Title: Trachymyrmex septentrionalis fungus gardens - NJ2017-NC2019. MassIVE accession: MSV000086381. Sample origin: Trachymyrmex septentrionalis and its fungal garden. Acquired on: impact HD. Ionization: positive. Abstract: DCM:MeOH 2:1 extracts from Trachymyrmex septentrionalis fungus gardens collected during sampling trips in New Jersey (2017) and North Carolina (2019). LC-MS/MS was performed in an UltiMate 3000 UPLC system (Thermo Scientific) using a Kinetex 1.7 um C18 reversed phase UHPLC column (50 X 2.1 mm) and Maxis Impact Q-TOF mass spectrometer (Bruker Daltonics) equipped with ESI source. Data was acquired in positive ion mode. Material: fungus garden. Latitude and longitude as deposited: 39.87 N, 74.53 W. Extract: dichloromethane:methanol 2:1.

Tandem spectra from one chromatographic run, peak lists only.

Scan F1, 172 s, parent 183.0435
1) 97.9386=12
2) 102.9194=8
3) 105.0431=9
4) 108.0285=8
5) 115.0278=100
6) 116.0325=14
7) 123.0529=12
8) 129.0468=9
9) 136.0510=9
10) 142.0412=22
11) 149.0275=8
12) 167.0411=10
13) 168.0473=55
14) 176.9620=8
15) 181.0557=12

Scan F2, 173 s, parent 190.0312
1) 65.0037=3
2) 89.0092=6
3) 91.0242=3
4) 93.0408=3
5) 116.0231=50
6) 117.0273=4
7) 128.0244=10
8) 132.0180=4
9) 134.0362=2
10) 140.9986=3
11) 144.0211=62
12) 145.0252=6
13) 172.0187=100
14) 173.0217=8
15) 190.0309=55

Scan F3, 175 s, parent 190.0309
1) 89.0095=3
2) 92.0219=3
3) 116.0235=50
4) 117.0254=4
5) 120.0196=3
6) 128.0239=16
7) 132.0206=5
8) 133.0402=4
9) 144.0211=45
10) 145.0205=3
11) 145.0780=4
12) 149.0309=3
13) 172.0184=100
14) 173.0215=4
15) 190.0313=65

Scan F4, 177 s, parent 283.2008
1) 70.0321=100
2) 91.0241=9
3) 95.0555=10
4) 105.0417=12
5) 107.0582=7
6) 109.0383=8
7) 112.0608=20
8) 119.0593=6
9) 121.0758=16
10) 123.0559=9
11) 131.0612=9
12) 133.0765=16
13) 135.0538=6
14) 137.0348=8
15) 139.0524=7
16) 145.0784=14
17) 147.0579=9
18) 147.0943=8
19) 149.0748=7
20) 159.0959=16
21) 161.0742=10
22) 177.0688=6

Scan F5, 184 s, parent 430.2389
1) 81.0388=5
2) 84.0496=3
3) 99.0156=5
4) 102.0638=5
5) 115.0128=15
6) 123.0912=15
7) 159.0436=38
8) 160.0476=3
9) 176.0730=4
10) 216.1066=100
11) 217.1097=12
12) 242.1254=7
13) 428.2277=3
14) 430.2396=11

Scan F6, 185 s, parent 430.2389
1) 81.0384=5
2) 84.0485=3
3) 93.0411=6
4) 99.0159=7
5) 102.0642=6
6) 111.0546=3
7) 115.0126=13
8) 123.0922=13
9) 133.0786=4
10) 145.0759=4
11) 149.0743=3
12) 153.0678=3
13) 157.0799=4
14) 159.0440=42
15) 160.0478=4
16) 165.0701=3
17) 203.1255=3
18) 216.1064=100
19) 217.1100=12
20) 242.1249=7
21) 428.1999=3
22) 430.2427=9

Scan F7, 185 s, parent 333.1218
1) 121.0415=7
2) 121.0798=6
3) 127.0509=6
4) 135.0570=8
5) 136.0380=12
6) 137.0419=9
7) 143.0632=7
8) 146.0384=8
9) 147.0591=7
10) 161.0763=7
11) 163.0895=6
12) 169.0762=6
13) 183.0952=7
14) 187.0647=5
15) 191.0876=6
16) 207.0822=100
17) 208.0862=8
18) 216.0116=6
19) 281.1036=5
20) 287.1056=6
21) 298.1656=14
22) 333.1194=28

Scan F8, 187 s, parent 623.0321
1) 269.9246=4
2) 289.9320=6
3) 290.9142=4
4) 331.9452=12
5) 333.1210=5
6) 351.9504=8
7) 353.9471=4
8) 373.9576=4
9) 393.9642=19
10) 395.9601=4
11) 413.9702=14
12) 415.9673=13
13) 455.9832=18
14) 457.9817=5
15) 475.9906=20
16) 477.9862=32
17) 540.0042=90
18) 541.0059=9
19) 558.0161=31
20) 559.0173=4
21) 623.0319=100

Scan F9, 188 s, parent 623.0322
1) 269.9240=4
2) 289.9319=7
3) 290.9153=4
4) 291.9271=5
5) 331.9441=11
6) 351.9517=9
7) 353.9480=5
8) 393.9644=22
9) 395.9605=5
10) 413.9706=13
11) 415.9666=13
12) 455.9839=19
13) 457.9789=4
14) 475.9902=20
15) 477.9855=38
16) 478.9802=4
17) 540.0042=93
18) 541.0073=10
19) 558.0154=30
20) 623.0316=100

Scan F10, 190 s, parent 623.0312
1) 269.9247=4
2) 289.9333=7
3) 331.9436=9
4) 351.9520=9
5) 353.9464=5
6) 393.9645=22
7) 395.9572=4
8) 413.9713=14
9) 415.9667=14
10) 455.9837=18
11) 457.9795=7
12) 475.9906=21
13) 477.9860=34
14) 540.0042=92
15) 541.0056=11
16) 558.0151=30
17) 623.0320=100

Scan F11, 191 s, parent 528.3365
1) 95.0569=10
2) 125.9971=9
3) 145.0770=17
4) 147.0951=14
5) 157.0793=15
6) 165.0341=8
7) 173.0748=11
8) 173.1087=43
9) 185.1147=9
10) 187.0911=14
11) 191.0853=10
12) 201.1054=37
13) 203.0885=9
14) 203.1243=8
15) 209.1134=9
16) 229.1023=9
17) 229.1392=100
18) 230.1430=26
19) 231.0866=11
20) 263.1137=10
21) 525.2536=24
22) 526.2557=18

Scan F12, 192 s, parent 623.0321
1) 269.9250=4
2) 287.9363=4
3) 289.9324=7
4) 290.9146=4
5) 311.9362=4
6) 331.9444=12
7) 351.9519=8
8) 353.9468=5
9) 373.9570=4
10) 393.9634=20
11) 395.9615=4
12) 413.9706=11
13) 415.9666=12
14) 455.9832=18
15) 457.9783=4
16) 475.9900=20
17) 477.9859=34
18) 540.0045=86
19) 541.0053=10
20) 558.0142=26
21) 559.0191=4
22) 623.0319=100

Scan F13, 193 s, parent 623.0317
1) 269.9244=5
2) 287.9363=4
3) 289.9307=7
4) 291.9272=5
5) 329.9483=4
6) 331.9445=11
7) 349.9549=4
8) 351.9510=9
9) 353.9465=5
10) 393.9630=23
11) 395.9608=4
12) 413.9708=14
13) 415.9670=13
14) 455.9829=18
15) 457.9799=6
16) 475.9902=22
17) 477.9851=38
18) 478.9841=4
19) 540.0046=98
20) 541.0067=11
21) 558.0156=31
22) 623.0319=100

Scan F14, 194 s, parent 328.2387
1) 86.0658=13
2) 93.0405=7
3) 95.0569=13
4) 112.0853=11
5) 138.1044=9
6) 154.1006=10
7) 166.1018=8
8) 182.1335=9
9) 184.1140=28
10) 208.1142=8
11) 225.1328=8
12) 234.1698=8
13) 250.2017=19
14) 252.1824=100
15) 253.1848=16
16) 268.2138=50
17) 269.2185=6
18) 270.1931=88
19) 271.1989=18
20) 292.2156=33
21) 310.2258=24
22) 328.2381=25

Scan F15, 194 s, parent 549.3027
1) 119.0588=12
2) 121.0763=12
3) 145.0796=18
4) 159.0968=14
5) 161.1116=13
6) 171.0972=27
7) 173.1111=20
8) 175.1285=13
9) 201.1076=14
10) 203.1267=18
11) 213.1087=13
12) 217.1056=24
13) 219.1242=14
14) 231.1227=21
15) 245.1042=28
16) 249.1358=19
17) 263.1160=18
18) 513.2761=20
19) 531.2926=18
20) 546.3130=21
21) 547.3143=27
22) 549.3017=100

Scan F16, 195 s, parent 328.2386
1) 81.0382=8
2) 86.0665=13
3) 95.0571=10
4) 107.0575=7
5) 112.0852=19
6) 138.1037=10
7) 149.0740=8
8) 154.1007=15
9) 166.1021=14
10) 182.1343=10
11) 184.1142=20
12) 225.1339=13
13) 250.2006=14
14) 252.1813=99
15) 253.1842=7
16) 268.2145=38
17) 270.1929=100
18) 271.1979=11
19) 292.2144=31
20) 293.2202=7
21) 310.2256=24
22) 328.2385=21

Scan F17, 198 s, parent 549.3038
1) 133.0759=19
2) 149.0730=19
3) 157.0804=21
4) 159.0944=27
5) 171.0944=27
6) 173.1122=37
7) 185.1116=16
8) 189.1078=19
9) 203.0897=19
10) 203.1249=23
11) 217.1074=22
12) 219.1199=20
13) 231.1224=17
14) 245.1039=27
15) 267.1462=19
16) 485.2841=25
17) 505.3151=16
18) 513.2824=21
19) 546.3090=26
20) 547.2790=28
21) 547.3167=20
22) 549.3034=100

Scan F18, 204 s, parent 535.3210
1) 119.0598=32
2) 121.0760=30
3) 131.0599=30
4) 145.0779=40
5) 159.0947=49
6) 171.0960=40
7) 173.1105=61
8) 175.1287=41
9) 189.1081=37
10) 191.1247=42
11) 203.1254=67
12) 205.1410=34
13) 213.1113=31
14) 217.1059=33
15) 219.1205=38
16) 231.1230=54
17) 245.1042=33
18) 249.1342=48
19) 489.3170=43
20) 515.2913=29
21) 533.3041=51
22) 535.3212=100

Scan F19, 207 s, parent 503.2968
1) 119.0601=64
2) 133.0762=62
3) 135.0918=45
4) 145.0782=66
5) 147.0944=54
6) 157.0792=49
7) 159.0958=73
8) 171.0963=70
9) 173.1120=65
10) 175.1273=58
11) 185.1137=62
12) 187.1302=47
13) 191.1256=49
14) 201.1084=54
15) 203.0903=51
16) 203.1236=59
17) 219.1221=77
18) 457.2870=74
19) 485.2834=56
20) 487.3026=51
21) 501.2784=100
22) 503.2936=96

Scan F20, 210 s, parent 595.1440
1) 119.0231=5
2) 147.0212=100
3) 148.0245=11
4) 165.0336=2
5) 184.0550=3
6) 287.0432=35
7) 288.0476=5
8) 291.0740=5
9) 557.3060=4
10) 593.2609=3
11) 593.2936=2
12) 593.3327=3

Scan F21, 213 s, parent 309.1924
1) 95.0563=5
2) 105.0403=6
3) 117.0454=6
4) 121.0746=7
5) 129.0433=5
6) 133.0775=7
7) 137.0750=9
8) 145.0792=6
9) 147.0940=6
10) 149.0714=7
11) 151.0538=9
12) 157.0780=8
13) 159.0938=9
14) 161.1122=5
15) 163.0958=5
16) 171.0949=5
17) 181.0657=5
18) 187.0944=9
19) 189.0738=5
20) 194.1368=6
21) 292.2149=12
22) 309.1917=100

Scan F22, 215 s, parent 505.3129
1) 119.0598=60
2) 145.0783=77
3) 147.0943=72
4) 157.0793=46
5) 159.0949=78
6) 161.0750=44
7) 171.0957=55
8) 173.1124=76
9) 175.0919=43
10) 185.1124=71
11) 187.1302=70
12) 189.1090=67
13) 191.1245=47
14) 203.1258=60
15) 217.1057=74
16) 219.1219=46
17) 247.1208=53
18) 451.2785=44
19) 469.2883=66
20) 487.3038=67
21) 503.2941=61
22) 505.3128=100

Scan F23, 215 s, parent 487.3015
1) 95.0560=31
2) 121.0758=35
3) 131.0607=42
4) 133.0778=37
5) 145.0784=36
6) 147.0938=38
7) 157.0797=33
8) 159.0955=60
9) 161.0742=43
10) 161.1122=36
11) 171.0960=43
12) 173.1122=60
13) 175.1286=31
14) 199.1308=29
15) 201.1087=32
16) 203.1259=37
17) 217.1050=34
18) 443.3117=34
19) 469.2927=30
20) 471.3067=31
21) 485.2843=77
22) 487.2991=100

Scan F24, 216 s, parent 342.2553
1) 93.0402=7
2) 95.0575=12
3) 112.0858=18
4) 121.0751=8
5) 147.0957=8
6) 154.1006=8
7) 166.1011=9
8) 182.1332=9
9) 184.1137=14
10) 198.1287=9
11) 207.1196=14
12) 250.2014=11
13) 252.1815=75
14) 253.1863=12
15) 266.1987=21
16) 282.2320=48
17) 283.2359=7
18) 284.2094=100
19) 285.2140=12
20) 292.2162=34
21) 324.2453=28
22) 342.2544=25

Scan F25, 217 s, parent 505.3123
1) 109.0747=40
2) 119.0608=44
3) 145.0781=60
4) 147.0937=56
5) 157.0794=39
6) 159.0954=100
7) 161.0749=51
8) 171.0973=54
9) 173.1115=66
10) 175.1278=44
11) 187.0920=45
12) 187.1287=65
13) 191.1249=43
14) 201.1089=45
15) 203.1255=57
16) 247.1179=45
17) 267.1472=44
18) 469.2926=48
19) 485.2847=45
20) 503.2571=44
21) 503.2959=84
22) 505.3127=42

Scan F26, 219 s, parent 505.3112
1) 107.0590=47
2) 119.0586=53
3) 133.0770=52
4) 135.0932=52
5) 145.0784=56
6) 147.0944=63
7) 159.0951=87
8) 171.0964=55
9) 173.1119=71
10) 185.1140=48
11) 191.1237=45
12) 201.1086=42
13) 203.1264=68
14) 205.1409=44
15) 267.1473=67
16) 427.2770=61
17) 461.2842=99
18) 469.2900=67
19) 485.2886=54
20) 487.3009=47
21) 503.2959=100
22) 505.3096=43

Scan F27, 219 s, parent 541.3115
1) 121.0747=1
2) 133.0762=1
3) 135.0578=1
4) 145.0789=1
5) 157.0796=1
6) 163.0892=2
7) 171.0945=1
8) 173.1141=2
9) 205.1047=1
10) 207.0490=2
11) 208.0561=1
12) 229.1273=5
13) 319.1359=1
14) 351.2461=2
15) 392.1710=3
16) 521.2803=1
17) 527.2547=1
18) 527.2830=1
19) 538.2756=1
20) 538.3159=2
21) 539.2917=10
22) 541.3107=100

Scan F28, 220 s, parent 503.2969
1) 133.0771=49
2) 145.0775=69
3) 147.0929=73
4) 159.0950=69
5) 161.1107=67
6) 171.0954=53
7) 173.1130=96
8) 175.1286=64
9) 185.1140=46
10) 187.1286=81
11) 189.1090=58
12) 197.1145=47
13) 201.1101=67
14) 203.1244=72
15) 217.1055=58
16) 427.2785=100
17) 469.2918=95
18) 483.3070=54
19) 485.2860=72
20) 501.2875=80
21) 501.3092=76
22) 503.2981=74

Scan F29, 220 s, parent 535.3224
1) 96.9995=17
2) 119.0591=4
3) 127.0150=5
4) 133.0765=4
5) 145.0787=6
6) 147.0931=4
7) 159.0955=5
8) 173.1119=6
9) 185.1142=5
10) 187.0414=4
11) 187.1304=4
12) 191.1241=5
13) 203.1245=5
14) 231.1230=4
15) 287.0433=100
16) 288.0468=12
17) 451.2794=4
18) 471.3087=6
19) 497.2888=4
20) 515.2966=4
21) 533.2754=7
22) 533.3008=8

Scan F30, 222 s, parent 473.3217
1) 107.0582=21
2) 109.0736=22
3) 133.0770=40
4) 135.0927=22
5) 145.0789=25
6) 147.0938=33
7) 159.0958=35
8) 161.1109=19
9) 171.0966=30
10) 173.1122=31
11) 177.1067=25
12) 285.1723=25
13) 287.1530=23
14) 343.2203=25
15) 411.2808=21
16) 419.2879=25
17) 437.2968=21
18) 439.3167=22
19) 455.3116=26
20) 471.2642=21
21) 471.3028=23
22) 473.3219=100

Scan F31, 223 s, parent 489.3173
1) 119.0593=43
2) 133.0774=44
3) 145.0776=47
4) 157.0791=36
5) 159.0944=33
6) 161.1109=37
7) 171.0961=31
8) 173.1116=88
9) 175.0934=34
10) 175.1286=43
11) 185.1125=41
12) 187.1291=41
13) 189.1098=36
14) 191.1241=38
15) 203.1241=41
16) 213.1102=34
17) 217.1064=100
18) 219.1214=32
19) 471.3053=36
20) 487.3001=61
21) 487.3380=45
22) 489.3160=37

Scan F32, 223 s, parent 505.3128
1) 107.0574=31
2) 109.0745=28
3) 119.0591=46
4) 145.0796=29
5) 147.0941=39
6) 149.0734=30
7) 157.0805=28
8) 159.0954=49
9) 161.0747=30
10) 161.1118=29
11) 173.1121=58
12) 187.1288=49
13) 189.1075=33
14) 201.1096=30
15) 217.1067=32
16) 467.3046=37
17) 485.2922=39
18) 485.3185=45
19) 487.3015=31
20) 502.3174=31
21) 503.3293=100
22) 505.3087=33

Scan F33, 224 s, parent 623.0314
1) 269.9233=4
2) 289.9315=7
3) 290.9161=4
4) 331.9452=12
5) 351.9518=8
6) 353.9479=5
7) 393.9639=21
8) 413.9717=14
9) 415.9671=16
10) 455.9838=17
11) 457.9794=6
12) 475.9891=20
13) 477.9849=34
14) 540.0044=94
15) 541.0074=12
16) 558.0152=30
17) 559.0189=4
18) 623.0314=100

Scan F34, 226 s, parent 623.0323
1) 125.9663=4
2) 269.9247=4
3) 289.9297=7
4) 329.9490=4
5) 331.9435=10
6) 333.9391=4
7) 351.9517=9
8) 353.9462=5
9) 373.9574=4
10) 393.9644=22
11) 395.9595=4
12) 413.9709=13
13) 415.9655=13
14) 455.9828=20
15) 457.9797=6
16) 475.9903=21
17) 477.9856=37
18) 540.0042=94
19) 541.0072=10
20) 558.0163=30
21) 559.0161=4
22) 623.0320=100

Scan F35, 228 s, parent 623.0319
1) 125.9667=4
2) 287.9352=4
3) 289.9307=6
4) 290.9163=5
5) 331.9452=12
6) 333.9403=4
7) 351.9517=8
8) 353.9487=4
9) 373.9572=4
10) 393.9637=21
11) 395.9593=4
12) 413.9713=16
13) 415.9664=15
14) 455.9831=19
15) 457.9789=6
16) 475.9900=22
17) 477.9854=35
18) 478.9846=4
19) 540.0045=94
20) 541.0051=9
21) 558.0164=32
22) 623.0314=100

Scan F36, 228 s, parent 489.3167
1) 119.0591=52
2) 121.0756=65
3) 133.0772=79
4) 145.0770=51
5) 147.0939=54
6) 159.0944=75
7) 161.0753=44
8) 161.1115=44
9) 173.1129=52
10) 175.1282=52
11) 185.1136=43
12) 187.0919=43
13) 187.1299=70
14) 189.1082=40
15) 191.1242=40
16) 203.1260=44
17) 453.2984=41
18) 469.2888=47
19) 471.3072=80
20) 487.3030=100
21) 487.3371=95
22) 489.3179=92

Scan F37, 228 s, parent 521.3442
1) 119.0596=24
2) 133.0771=21
3) 145.0781=23
4) 159.0946=23
5) 161.0746=21
6) 161.1105=18
7) 173.1126=28
8) 175.1281=19
9) 185.1131=22
10) 187.1290=38
11) 203.1251=31
12) 221.1373=16
13) 231.1229=18
14) 233.1380=41
15) 249.1326=18
16) 437.3008=24
17) 455.3112=32
18) 473.3223=84
19) 474.3268=22
20) 483.3052=23
21) 501.3154=17
22) 519.3277=100

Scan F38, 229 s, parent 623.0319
1) 125.9665=4
2) 287.9366=4
3) 289.9319=7
4) 331.9451=9
5) 333.9386=4
6) 351.9527=8
7) 353.9480=5
8) 373.9572=4
9) 393.9642=22
10) 413.9703=12
11) 415.9666=12
12) 455.9833=16
13) 457.9816=6
14) 475.9897=21
15) 477.9861=35
16) 540.0042=91
17) 541.0068=9
18) 558.0159=29
19) 623.0321=100

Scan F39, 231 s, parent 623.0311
1) 289.9317=4
2) 290.9159=4
3) 331.9440=10
4) 351.9528=7
5) 353.9469=5
6) 393.9647=17
7) 413.9708=13
8) 415.9663=12
9) 455.9833=18
10) 457.9807=6
11) 475.9892=17
12) 477.9860=36
13) 478.9843=4
14) 540.0044=87
15) 541.0078=10
16) 558.0148=28
17) 623.0311=100

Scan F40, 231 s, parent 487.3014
1) 107.0578=23
2) 119.0594=25
3) 121.0752=26
4) 133.0768=27
5) 145.0785=34
6) 147.0946=26
7) 149.0737=19
8) 159.0950=30
9) 161.1115=33
10) 171.0963=21
11) 173.1124=33
12) 185.1140=20
13) 187.1285=25
14) 203.1241=21
15) 217.1059=20
16) 231.1228=20
17) 433.2667=23
18) 451.2774=36
19) 469.2921=36
20) 471.3079=44
21) 485.2856=22
22) 487.3008=100

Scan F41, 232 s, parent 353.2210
1) 81.0395=7
2) 119.0592=8
3) 123.0908=6
4) 131.0586=10
5) 133.0753=6
6) 147.0586=11
7) 147.0939=12
8) 157.0807=10
9) 159.0947=17
10) 161.0752=10
11) 162.0342=7
12) 163.1263=7
13) 171.0949=7
14) 173.1126=7
15) 177.1032=8
16) 193.1030=7
17) 199.1307=10
18) 227.1261=8
19) 249.1304=7
20) 335.2151=11
21) 351.2027=23
22) 353.2207=100

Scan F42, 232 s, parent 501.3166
1) 105.0425=43
2) 119.0597=49
3) 121.0750=46
4) 133.0773=67
5) 145.0776=67
6) 147.0941=48
7) 159.0954=64
8) 171.0964=42
9) 173.1115=100
10) 175.1279=55
11) 185.1127=48
12) 187.1294=61
13) 203.1259=55
14) 205.1410=40
15) 215.1268=36
16) 231.1214=41
17) 233.1019=70
18) 267.1464=39
19) 457.2905=70
20) 457.3208=38
21) 499.2974=96
22) 501.3118=100

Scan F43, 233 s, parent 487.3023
1) 107.0579=21
2) 119.0591=36
3) 121.0754=22
4) 133.0765=41
5) 145.0781=37
6) 147.0938=33
7) 157.0796=23
8) 159.0956=43
9) 161.0746=23
10) 161.1102=23
11) 173.1117=39
12) 175.0917=23
13) 175.1275=32
14) 185.1126=29
15) 189.1096=25
16) 203.1247=30
17) 231.1230=28
18) 451.2841=25
19) 469.2923=36
20) 471.3017=23
21) 485.2827=28
22) 487.3045=100

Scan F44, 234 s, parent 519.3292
1) 119.0593=33
2) 145.0785=35
3) 147.0936=26
4) 159.0953=40
5) 161.1116=23
6) 173.1116=28
7) 175.1284=27
8) 185.1135=34
9) 187.1285=38
10) 189.1098=22
11) 203.1261=37
12) 205.1405=27
13) 231.1228=22
14) 233.1387=38
15) 437.2984=22
16) 455.3086=32
17) 473.3199=20
18) 483.3069=20
19) 499.3011=21
20) 501.3178=27
21) 517.3123=40
22) 519.3289=100

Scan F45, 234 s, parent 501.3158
1) 105.0414=8
2) 119.0593=10
3) 121.0746=8
4) 133.0769=13
5) 145.0777=9
6) 147.0942=10
7) 159.0942=11
8) 161.1111=9
9) 163.0901=8
10) 173.1131=21
11) 175.0914=8
12) 175.1285=11
13) 187.1294=11
14) 189.1089=10
15) 219.1223=10
16) 233.1024=10
17) 464.2770=8
18) 465.2924=8
19) 467.3085=8
20) 483.3084=18
21) 499.2987=19
22) 501.3176=100

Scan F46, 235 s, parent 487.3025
1) 109.0734=32
2) 121.0761=43
3) 133.0773=49
4) 135.0928=36
5) 145.0785=44
6) 147.0941=38
7) 159.0958=46
8) 161.1114=42
9) 163.0911=30
10) 171.0956=34
11) 173.1122=41
12) 175.1272=37
13) 185.1133=34
14) 187.1290=47
15) 201.1108=44
16) 433.2679=35
17) 451.2805=46
18) 453.2945=35
19) 469.2939=39
20) 485.2805=39
21) 485.3192=50
22) 487.2999=100

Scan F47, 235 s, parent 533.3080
1) 119.0589=20
2) 145.0783=20
3) 173.1122=21
4) 175.1284=24
5) 184.0539=21
6) 187.1297=28
7) 189.1081=19
8) 191.1237=21
9) 203.1247=18
10) 205.1423=20
11) 217.1047=21
12) 433.2639=21
13) 451.2876=19
14) 469.2891=41
15) 485.2893=36
16) 487.2992=18
17) 495.2720=23
18) 513.2850=28
19) 515.2922=27
20) 531.2969=86
21) 531.3624=58
22) 533.3057=100

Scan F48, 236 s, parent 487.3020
1) 119.0596=31
2) 133.0769=34
3) 135.0569=25
4) 147.0943=33
5) 159.0953=33
6) 161.1110=30
7) 173.1121=51
8) 185.1134=43
9) 187.1282=41
10) 189.1086=32
11) 191.1237=25
12) 201.1094=30
13) 203.1261=28
14) 217.1069=28
15) 319.1817=25
16) 433.2682=31
17) 451.2797=39
18) 467.3113=27
19) 469.2913=39
20) 471.3014=25
21) 485.2867=35
22) 487.3000=100

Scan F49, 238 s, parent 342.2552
1) 93.0396=9
2) 95.0557=8
3) 97.0725=13
4) 107.0580=15
5) 109.0750=9
6) 121.0742=10
7) 124.0858=13
8) 125.0715=22
9) 130.0984=13
10) 133.0753=9
11) 135.0922=9
12) 140.1199=44
13) 157.0798=11
14) 166.1017=13
15) 178.1040=10
16) 184.1139=36
17) 194.1350=35
18) 216.1418=9
19) 217.0710=36
20) 226.1649=100
21) 227.1673=13
22) 324.2422=24

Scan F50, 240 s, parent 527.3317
1) 119.0598=1
2) 121.0754=1
3) 131.0613=1
4) 145.0769=1
5) 149.1066=1
6) 151.0504=1
7) 161.1107=1
8) 167.0483=1
9) 175.0916=1
10) 175.1272=1
11) 189.1464=2
12) 199.0934=1
13) 247.1574=1
14) 429.2919=1
15) 465.2621=1
16) 483.3484=1
17) 485.2857=1
18) 511.2684=2
19) 524.2592=1
20) 524.3054=2
21) 525.3119=16
22) 527.3318=100

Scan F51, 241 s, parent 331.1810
1) 109.0736=6
2) 131.0605=5
3) 143.0615=7
4) 145.0422=13
5) 157.0431=9
6) 157.0789=8
7) 159.0592=31
8) 161.0750=10
9) 171.0594=14
10) 171.0973=5
11) 185.0770=7
12) 188.0638=10
13) 203.0889=100
14) 204.0923=10
15) 211.0955=5
16) 215.0898=16
17) 227.1275=8
18) 229.1060=12
19) 239.1273=5
20) 267.1607=9
21) 313.1694=14
22) 331.1806=25

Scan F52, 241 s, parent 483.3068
1) 107.0582=39
2) 119.0590=53
3) 131.0616=43
4) 133.0770=43
5) 145.0781=47
6) 157.0802=36
7) 159.0942=58
8) 171.0964=37
9) 173.1121=100
10) 175.1287=46
11) 185.1130=46
12) 187.1293=85
13) 199.1299=38
14) 201.1093=40
15) 203.1278=53
16) 215.1257=38
17) 219.1217=46
18) 231.1224=58
19) 233.1377=76
20) 437.2976=55
21) 481.2846=35
22) 483.3057=62

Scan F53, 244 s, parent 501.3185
1) 119.0597=40
2) 133.0769=47
3) 145.0783=61
4) 147.0942=47
5) 159.0955=47
6) 161.1103=39
7) 171.0958=36
8) 173.1111=75
9) 175.1284=79
10) 185.1134=66
11) 187.1288=61
12) 191.1244=44
13) 203.1256=86
14) 233.1373=37
15) 249.1352=40
16) 437.2978=43
17) 455.3100=57
18) 457.3260=91
19) 483.3035=89
20) 485.3206=38
21) 499.2987=68
22) 501.3154=100

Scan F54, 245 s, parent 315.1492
1) 105.0424=3
2) 131.0603=2
3) 145.0423=6
4) 147.0928=3
5) 149.0735=4
6) 157.0432=11
7) 159.0591=4
8) 159.0930=3
9) 163.0895=3
10) 171.0599=8
11) 187.0562=100
12) 188.0609=11
13) 197.0754=3
14) 197.1133=3
15) 199.0572=18
16) 209.1131=3
17) 213.0738=27
18) 227.1280=4
19) 253.1808=3
20) 269.1412=5
21) 271.1898=4
22) 315.1500=5

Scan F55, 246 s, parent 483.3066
1) 107.0574=45
2) 119.0593=52
3) 131.0612=50
4) 133.0749=60
5) 145.0786=66
6) 147.0927=64
7) 149.0733=45
8) 159.0948=100
9) 161.1117=67
10) 173.1120=85
11) 175.1303=51
12) 185.1130=63
13) 187.1287=89
14) 189.1444=53
15) 203.1243=58
16) 205.1435=44
17) 215.1269=47
18) 233.1387=62
19) 419.2877=45
20) 421.3022=48
21) 481.2902=60
22) 483.3073=48

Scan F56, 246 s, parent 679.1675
1) 119.0230=7
2) 147.0214=100
3) 148.0247=12
4) 287.0434=23
5) 288.0461=3

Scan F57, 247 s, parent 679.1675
1) 119.0229=8
2) 147.0213=100
3) 148.0248=10
4) 287.0440=20
5) 288.0461=4

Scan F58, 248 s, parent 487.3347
1) 109.0732=31
2) 119.0588=31
3) 133.0762=56
4) 135.0930=35
5) 145.0790=41
6) 147.0936=43
7) 159.0944=56
8) 161.1111=47
9) 171.0966=33
10) 173.1128=59
11) 175.1269=61
12) 177.0724=49
13) 185.1131=44
14) 187.1291=75
15) 189.1454=38
16) 191.1247=31
17) 199.1328=33
18) 201.1090=30
19) 205.1404=32
20) 233.1382=31
21) 485.2823=48
22) 487.3375=100

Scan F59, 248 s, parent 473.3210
1) 109.0753=50
2) 119.0597=46
3) 121.0742=46
4) 131.0611=45
5) 133.0763=63
6) 135.0925=51
7) 145.0781=50
8) 147.0940=57
9) 159.0950=55
10) 161.0761=46
11) 161.1100=55
12) 171.0968=49
13) 173.1127=51
14) 175.1283=44
15) 185.1133=45
16) 189.1457=54
17) 285.1737=56
18) 395.2879=56
19) 413.3002=100
20) 439.3152=44
21) 457.3280=49
22) 471.3078=66

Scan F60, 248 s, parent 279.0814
1) 91.0250=3
2) 105.0422=2
3) 107.0568=2
4) 121.0757=2
5) 129.0459=2
6) 173.0316=12
7) 183.0179=3
8) 201.0283=100
9) 202.0333=13
10) 203.0382=2
11) 219.0409=75
12) 220.0457=7
13) 279.0807=82

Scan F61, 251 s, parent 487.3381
1) 107.0582=74
2) 109.0743=44
3) 119.0601=71
4) 121.0757=43
5) 133.0771=62
6) 145.0781=54
7) 147.0934=51
8) 159.0951=68
9) 161.1106=63
10) 173.1133=64
11) 175.1281=53
12) 185.1133=58
13) 187.1294=77
14) 189.1453=40
15) 199.1304=45
16) 201.1459=70
17) 203.1264=44
18) 213.1457=35
19) 249.1347=42
20) 405.3101=48
21) 485.3224=35
22) 487.3391=100

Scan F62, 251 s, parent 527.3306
1) 83.0179=3
2) 95.0571=3
3) 104.0795=3
4) 109.0755=2
5) 119.0587=3
6) 135.0900=2
7) 161.1115=2
8) 173.1114=2
9) 184.0541=13
10) 185.0584=2
11) 185.1129=3
12) 187.1289=4
13) 193.1040=2
14) 201.1481=5
15) 203.1250=4
16) 249.1353=3
17) 451.3171=2
18) 469.3228=3
19) 470.3279=2
20) 483.2794=2
21) 525.3171=20
22) 527.3320=100

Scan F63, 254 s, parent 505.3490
1) 107.0584=63
2) 119.0597=76
3) 121.0750=42
4) 133.0771=58
5) 135.0926=49
6) 145.0779=56
7) 147.0945=44
8) 159.0945=57
9) 161.1109=84
10) 173.1129=84
11) 175.1276=47
12) 185.1137=60
13) 187.1289=100
14) 189.1460=55
15) 199.1313=57
16) 201.1462=97
17) 203.1254=52
18) 205.1410=46
19) 213.1479=47
20) 405.3102=64
21) 451.3149=42
22) 503.3325=98
